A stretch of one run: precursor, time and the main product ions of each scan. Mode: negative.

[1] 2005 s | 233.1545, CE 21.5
1) 83.049   2
2) 100.924   1
3) 112.984   10
4) 116.919   2
5) 137.003   1
6) 138.999   26
7) 157.884   4
8) 158.883   2
9) 158.892   7
10) 158.930   1
11) 159.065   2
12) 159.893   8
13) 188.942   8
14) 200.866   4
15) 200.940   24
16) 201.864   3
17) 201.940   23
18) 233.155   100

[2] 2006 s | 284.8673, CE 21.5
1) 112.984   12
2) 158.890   11
3) 252.877   100

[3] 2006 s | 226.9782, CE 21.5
1) 68.994   8
2) 112.984   100

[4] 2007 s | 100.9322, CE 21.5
1) 57.033   3
2) 100.932   100

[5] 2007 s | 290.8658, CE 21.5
1) 164.888   13
2) 258.876   100

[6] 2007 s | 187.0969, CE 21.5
1) 59.012   2
2) 71.104   6
3) 99.924   5
4) 115.919   4
5) 116.927   3
6) 125.096   49
7) 126.099   4
8) 142.897   12
9) 143.070   2
10) 143.898   16
11) 158.892   18
12) 159.893   21
13) 187.097   100

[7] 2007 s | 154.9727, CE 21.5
1) 58.990   12
2) 60.986   28
3) 68.994   18
4) 112.984   100

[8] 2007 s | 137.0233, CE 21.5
1) 93.033   100
2) 93.044   26
3) 108.020   25
4) 137.023   99

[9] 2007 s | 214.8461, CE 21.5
1) 182.859   100
2) 214.849   18

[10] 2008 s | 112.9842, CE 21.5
1) 68.994   100
2) 112.984   10

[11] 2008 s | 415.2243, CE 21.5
1) 67.067   29
2) 112.984   49
3) 115.920   33
4) 197.025   29
5) 212.910   100
6) 213.913   46
7) 298.852   33
8) 321.727   33

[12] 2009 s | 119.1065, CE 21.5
1) 60.052   37
2) 61.987   98
3) 80.063   45
4) 100.925   100
5) 101.923   47

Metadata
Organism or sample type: Solanum lycopersicum
Mass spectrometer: Thermo Q Exactive Plus Orbitrap
Strain: Moneymaker
Extract: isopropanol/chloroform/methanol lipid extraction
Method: C30 reversed phase, negative mode
Treatment: hypoxia (48 h waterlogging)
Material: roots
Title: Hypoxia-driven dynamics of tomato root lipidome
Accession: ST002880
